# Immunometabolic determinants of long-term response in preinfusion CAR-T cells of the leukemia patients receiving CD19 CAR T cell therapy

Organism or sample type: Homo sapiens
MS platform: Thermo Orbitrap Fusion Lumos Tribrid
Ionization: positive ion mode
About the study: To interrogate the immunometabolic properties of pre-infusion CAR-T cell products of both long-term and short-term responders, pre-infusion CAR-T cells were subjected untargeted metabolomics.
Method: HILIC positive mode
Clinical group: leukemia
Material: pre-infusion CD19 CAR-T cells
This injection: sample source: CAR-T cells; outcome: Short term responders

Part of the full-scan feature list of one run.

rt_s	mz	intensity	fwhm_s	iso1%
392	780.7220	1.0e5	3	-
393	708.8278	6.1e5	5	19
393	140.9363	5.6e5	5	-
393	320.8770	2.5e5	3	-
393	166.9507	2.2e5	3	-
393	514.8331	1.8e5	4	-
393	700.7577	1.6e5	3	-
393	164.9351	1.6e5	6	-
393	192.9664	1.6e5	5	-
393	531.8247	1.3e5	5	-
393	557.9341	1.2e5	6	-
393	206.9821	1.2e5	6	-
393	658.8615	9.8e4	5	-
393	369.9149	9.2e4	8	-
393	798.7354	9.0e4	3	-
393	79.9896	2.9e5	6	-
393	165.9303	2.7e5	6	-
393	470.8063	2.3e5	5	-
393	484.7942	2.0e5	6	-
393	560.8835	1.7e5	5	-
393	582.7721	1.6e5	4	-
393	614.8478	1.5e5	5	-
393	516.8711	1.5e5	5	-
393	606.7777	1.5e5	4	-
393	412.8763	1.4e5	6	-
393	319.9221	1.4e5	6	-
393	77.9263	1.2e5	3	-
393	194.9457	1.2e5	5	-
393	122.9245	1.2e5	5	-
393	508.8001	1.1e5	5	-
394	392.9065	4.4e5	7	-
394	290.8838	4.4e5	7	-
394	240.1725	3.4e5	7	-
394	232.8110	3.3e5	9	-
394	139.9146	3.3e5	13	-
394	410.8793	2.2e5	7	-
394	374.8274	2.1e5	5	-
394	386.8172	1.4e5	6	-
394	488.8313	1.3e5	6	-
394	242.9604	1.2e5	8	-
395	312.9023	4.2e5	8	-
395	189.0524	1.1e5	10	-
395	401.1573	1.1e5	3	-
395	417.8992	9.4e4	6	-
395	294.9295	4.1e5	9	-
395	94.9295	3.8e5	10	-
395	402.0982	3.6e5	7	-
395	157.0454	2.4e5	7	-
395	304.0615	2.0e5	7	-
395	242.0789	1.9e5	3	-
395	376.1009	1.3e5	2	-
395	190.0033	1.1e5	3	-
395	327.1207	1.1e5	3	-
395	400.9218	1.0e5	2	-
396	300.9465	8.5e5	3	8
396	195.0530	4.6e5	3	-
396	203.2230	2.6e5	7	-
396	314.8983	2.1e5	8	-
396	296.9281	1.5e5	4	-
396	446.7839	1.3e5	2	-
396	357.1309	1.0e5	4	-
396	339.1202	9.7e4	9	-
396	470.8207	9.7e4	2	-
396	372.8430	1.2e5	4	-
396	274.9207	1.2e5	5	-
396	274.9100	1.2e5	5	-
396	176.1394	1.1e5	10	-
396	348.8068	1.0e5	3	-
397	202.9692	3.2e5	5	-
397	194.8549	2.1e5	9	-
397	284.9724	1.3e5	4	-
397	346.0066	1.1e5	7	-
397	90.0913	3.7e5	54	-
397	125.1073	2.4e5	4	-
397	160.9013	2.4e5	7	-
397	194.1176	1.7e5	19	-
397	278.9547	9.6e4	8	-
398	157.0971	7.1e5	6	8
398	87.0916	4.5e5	3	-
398	97.0759	4.2e5	5	9
398	122.0811	2.5e5	3	-
399	83.0603	6.9e5	10	-
399	157.9746	2.3e5	13	-
399	106.0862	2.1e5	9	-
400	122.0964	7.4e5	3	-
400	80.1309	3.8e5	3	-
400	139.9878	2.4e5	12	-
400	158.0124	2.3e5	15	-
400	162.0761	1.3e5	7	-
401	200.9967	4.8e5	14	-
401	248.0297	1.7e5	10	-
401	175.0012	1.1e5	14	-
401	175.9852	9.1e4	12	-
401	96.0443	3.5e5	4	7
402	90.0913	3.8e5	5	-
402	101.0709	2.6e5	19	-
402	264.1595	1.3e5	17	-
402	97.0759	4.5e5	4	-
402	173.1284	4.1e5	98	9
402	165.0509	1.5e5	14	-
402	91.0502	1.1e5	8	-
402	324.1838	9.4e4	18	-
403	122.0964	8.0e5	3	-
403	115.0865	7.6e5	20	7
403	202.0483	1.5e5	9	-
403	96.9217	1.5e5	9	-
404	122.0812	6.3e5	5	6
404	199.9990	1.4e5	15	-
404	125.1074	3.0e5	15	-
405	158.1539	9.3e4	18	-
405	159.1128	1.0e6	61	-
405	181.0285	5.9e5	14	-
405	96.0443	3.4e5	12	-
405	95.0603	3.1e5	17	-
405	114.1106	1.3e5	21	-
406	104.9923	7.0e5	10	-
406	140.0681	3.1e5	9	-
406	180.9785	2.0e5	10	-
406	200.0231	1.9e5	15	-
406	262.9815	1.3e5	8	-
406	115.1229	1.1e5	19	-
407	140.0018	7.1e5	15	7
407	83.0603	7.1e5	5	-
407	87.0917	4.9e5	16	-
407	88.0757	1.5e5	20	-
407	554.9052	1.2e5	14	-
407	225.2075	2.9e5	17	-
407	145.1336	2.4e5	21	-
407	195.1227	2.4e5	20	-
407	288.0874	1.8e5	12	-
407	360.1270	1.3e5	9	-
407	328.0895	1.0e5	6	-
408	430.1616	4.5e5	9	25
408	152.0473	2.5e5	17	-
408	210.9931	2.0e5	16	-
408	119.0896	1.5e5	18	-
408	211.0123	1.2e5	13	-
408	317.0333	1.1e5	9	-
408	252.0197	4.3e5	16	-
408	242.0774	4.0e5	7	-
408	187.1442	3.8e5	4	-
408	162.9070	2.1e5	11	-
408	110.0600	1.9e5	19	-
408	386.1241	1.8e5	11	-
408	537.8787	1.7e5	14	-
408	152.0706	1.7e5	18	-
408	123.0804	1.4e5	18	-
408	264.0593	1.2e5	7	-
409	186.0744	6.0e5	9	-
409	228.0198	3.4e5	15	-
409	214.0451	2.9e5	10	-
409	72.0807	2.1e5	12	-
409	329.1675	1.9e5	3	-
409	83.0682	1.8e5	4	-
409	244.0728	1.4e5	7	-
409	337.1427	1.4e5	8	-
409	187.0578	1.2e5	3	-
409	131.0815	1.1e5	18	-
409	125.1303	9.8e5	4	-
409	317.2116	2.5e5	7	-
409	127.1335	1.9e5	4	-
409	295.0959	1.7e5	4	-
409	229.0038	1.3e5	15	-
409	217.0447	1.2e5	3	-
410	79.1247	5.9e5	6	-
410	182.0812	3.2e5	5	-
410	138.0913	1.5e5	20	-
410	155.0815	1.2e5	20	-
410	408.1798	1.1e5	16	-
410	81.1279	1.0e5	4	-
410	156.1132	1.0e5	14	-
411	129.1022	4.2e5	23	-
411	170.0812	4.0e5	13	12
411	232.0558	3.0e5	11	-
411	290.0144	1.2e5	10	-
411	247.0939	1.2e5	9	-
411	124.0757	1.1e5	19	-
411	359.1245	6.7e5	12	-
411	205.0682	2.8e5	5	-
411	136.0756	1.0e5	6	-
412	305.0844	9.0e5	5	11
412	117.0739	6.8e5	5	8
412	70.0651	2.9e5	5	-
412	210.0737	2.8e5	5	-
412	203.2198	1.8e5	14	-
412	266.1727	1.1e5	10	-
412	335.0886	1.1e5	3	-
412	130.1590	9.0e5	3	-
412	185.9599	3.1e5	3	-
412	379.0523	2.7e5	3	-
412	357.0703	2.5e5	3	-
412	254.9634	1.5e5	3	-
412	374.9412	1.2e5	2	-
412	317.9610	1.1e5	3	-
412	309.9039	1.0e5	2	-
412	316.0825	9.4e4	12	-
412	452.0806	9.0e4	2	-
413	148.0039	9.2e5	3	-
413	316.9825	6.0e5	2	-
413	128.0177	1.8e5	2	-
